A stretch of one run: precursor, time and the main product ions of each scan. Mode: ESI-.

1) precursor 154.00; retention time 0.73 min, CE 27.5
Mass	Abund
154.00	100
135.99	26
136.93	25
109.01	3
93.05	2
110.07	2
108.01	1

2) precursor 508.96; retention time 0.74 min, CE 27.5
Mass	Abund
166.91	100

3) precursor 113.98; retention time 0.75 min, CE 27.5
Mass	Abund
114.11	100

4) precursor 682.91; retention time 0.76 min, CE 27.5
Mass	Abund
340.90	100
622.97	8
323.08	6
503.01	5
221.09	5
280.92	3
592.92	3

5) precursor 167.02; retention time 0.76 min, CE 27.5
Mass	Abund
166.97	100
123.86	43
106.87	9
102.06	2
124.95	1

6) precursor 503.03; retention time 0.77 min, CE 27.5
Mass	Abund
425.04	100
484.96	59
280.90	30
221.13	20
263.03	17
178.99	13
484.23	7
467.04	4
442.97	4

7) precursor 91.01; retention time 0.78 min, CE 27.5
Mass	Abund
91.12	100
71.03	3
59.00	2
89.06	2

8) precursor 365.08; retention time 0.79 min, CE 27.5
Mass	Abund
211.91	100
321.09	71
227.92	57
318.99	55
165.88	16
275.04	13
164.02	11
167.95	9
303.99	9
322.15	9
277.16	8
210.01	8
212.96	8
320.08	7
229.01	5

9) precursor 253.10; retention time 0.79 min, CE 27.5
Mass	Abund
179.02	100
160.95	57
143.04	45
118.92	37
100.94	37
112.94	31
89.01	30
130.94	14
150.85	12
91.06	11
148.94	7
86.89	6
124.89	4

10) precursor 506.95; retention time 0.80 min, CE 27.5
Mass	Abund
253.13	100

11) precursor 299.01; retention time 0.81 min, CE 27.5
Mass	Abund
253.16	100

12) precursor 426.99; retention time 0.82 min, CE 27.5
Mass	Abund
172.98	100
131.05	5

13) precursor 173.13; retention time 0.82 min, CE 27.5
Mass	Abund
131.00	100
172.99	29
154.98	6
129.09	3

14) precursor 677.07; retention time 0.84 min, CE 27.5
Mass	Abund
503.13	100
341.02	52
424.92	18
323.20	5
221.15	5
424.27	4
485.03	4

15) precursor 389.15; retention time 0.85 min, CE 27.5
Mass	Abund
372.01	100
165.08	51
285.04	36
328.09	16

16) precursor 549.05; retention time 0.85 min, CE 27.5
Mass	Abund
503.19	100
502.58	7

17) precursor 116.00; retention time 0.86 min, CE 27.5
Mass	Abund
116.06	100
115.19	3

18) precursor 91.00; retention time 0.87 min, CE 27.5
Mass	Abund
90.94	100
70.89	9
59.05	7
89.02	4

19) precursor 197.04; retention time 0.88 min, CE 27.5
Mass	Abund
153.91	100
165.05	47
134.07	7
178.10	5
154.91	5
179.03	5

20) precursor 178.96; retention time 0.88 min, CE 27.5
Mass	Abund
178.93	100
135.94	34
160.97	2
151.03	2
137.03	1

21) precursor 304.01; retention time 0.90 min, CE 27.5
Mass	Abund
224.03	100
110.06	14
225.12	9
150.92	8
222.08	6
260.12	4
149.03	4

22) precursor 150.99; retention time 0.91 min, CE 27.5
Mass	Abund
150.89	100
107.97	8

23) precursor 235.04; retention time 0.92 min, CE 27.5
Mass	Abund
123.94	100
106.95	69
171.08	35
235.13	21
127.03	12
153.06	11
80.96	8
125.02	5
189.98	4
207.23	4
190.98	4

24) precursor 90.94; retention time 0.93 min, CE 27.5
Mass	Abund
90.89	100
70.93	10
59.00	7
88.96	6

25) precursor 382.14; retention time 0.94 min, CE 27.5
Mass	Abund
205.99	100
250.08	31
266.11	16
134.05	14
207.09	10
114.98	6
364.15	5
232.05	3
251.13	3

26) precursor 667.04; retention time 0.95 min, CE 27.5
Mass	Abund
503.04	100
340.96	71
504.01	63
342.06	31
424.90	21
605.89	17
604.91	14
323.08	12
588.15	11
587.16	10
425.95	9
546.22	7
324.19	7
545.16	7
221.07	5
383.11	3

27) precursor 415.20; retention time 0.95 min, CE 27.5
Mass	Abund
178.98	100
253.05	38
161.00	21
221.17	16
142.96	15
235.08	9
262.85	9
280.68	7
340.95	5
130.86	5
323.15	5
149.05	4
184.89	4
232.96	3

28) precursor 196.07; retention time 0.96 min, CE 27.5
Mass	Abund
178.95	100
152.01	62
134.97	39
133.91	7
128.95	3

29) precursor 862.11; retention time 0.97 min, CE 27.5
Mass	Abund
665.05	100
503.10	38
604.86	23
340.93	15
587.16	14
545.10	10
323.08	6
424.88	4

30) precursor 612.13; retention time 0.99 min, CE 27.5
Mass	Abund
196.02	100
415.13	62
195.13	5
179.06	4

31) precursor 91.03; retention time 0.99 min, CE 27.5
Mass	Abund
91.07	100
70.99	12
58.91	7
88.94	5

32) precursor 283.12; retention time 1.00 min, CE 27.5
Mass	Abund
150.96	100
152.04	5

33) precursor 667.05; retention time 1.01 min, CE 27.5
Mass	Abund
503.04	100
340.96	64
504.04	49
342.07	19
442.81	14
383.11	13
424.96	11
485.16	11
588.06	10
604.88	10
323.05	8
586.98	8
606.05	8
425.94	7
384.23	5
324.07	4
221.12	4
546.30	4
443.98	4
486.20	4
545.16	4

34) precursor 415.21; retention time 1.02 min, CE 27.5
Mass	Abund
179.05	100
221.06	32
340.79	23
160.96	18
143.00	11
280.90	11
235.06	10
323.17	9
253.05	9
396.18	5
178.43	4
378.16	4
179.93	4

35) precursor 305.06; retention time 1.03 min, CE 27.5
Mass	Abund
110.95	100

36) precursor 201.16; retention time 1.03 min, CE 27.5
Mass	Abund
156.00	100
183.06	3

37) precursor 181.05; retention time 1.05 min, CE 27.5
Mass	Abund
180.94	100
137.91	75
121.95	5
138.93	3

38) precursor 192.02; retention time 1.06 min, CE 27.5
Mass	Abund
148.10	100

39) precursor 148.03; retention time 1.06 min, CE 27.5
Mass	Abund
147.97	100
120.01	3
119.00	2

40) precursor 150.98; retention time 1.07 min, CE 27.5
Mass	Abund
150.98	100
50.22	18
99.96	10

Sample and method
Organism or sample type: Rattus norvegicus
Acquired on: Thermo Q Exactive Orbitrap
Study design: Study of cerebral metabolite pools in rat brain after acute cocaine injection and after withdrawal following repeated cocaine, compared with controls.
Preparation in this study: Brain hemisphere flash frozen in liquid nitrogen; reversed phase ACE Excel 2 C18-PFP column (100 x 2.1 mm, 2 um); Thermo Q Exactive Orbitrap, positive and negative modes.
Material: brain tissue
Method: negative mode, reversed phase C18-PFP
Sample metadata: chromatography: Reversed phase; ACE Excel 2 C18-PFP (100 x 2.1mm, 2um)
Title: Cocaine administration and withdrawal
Accession: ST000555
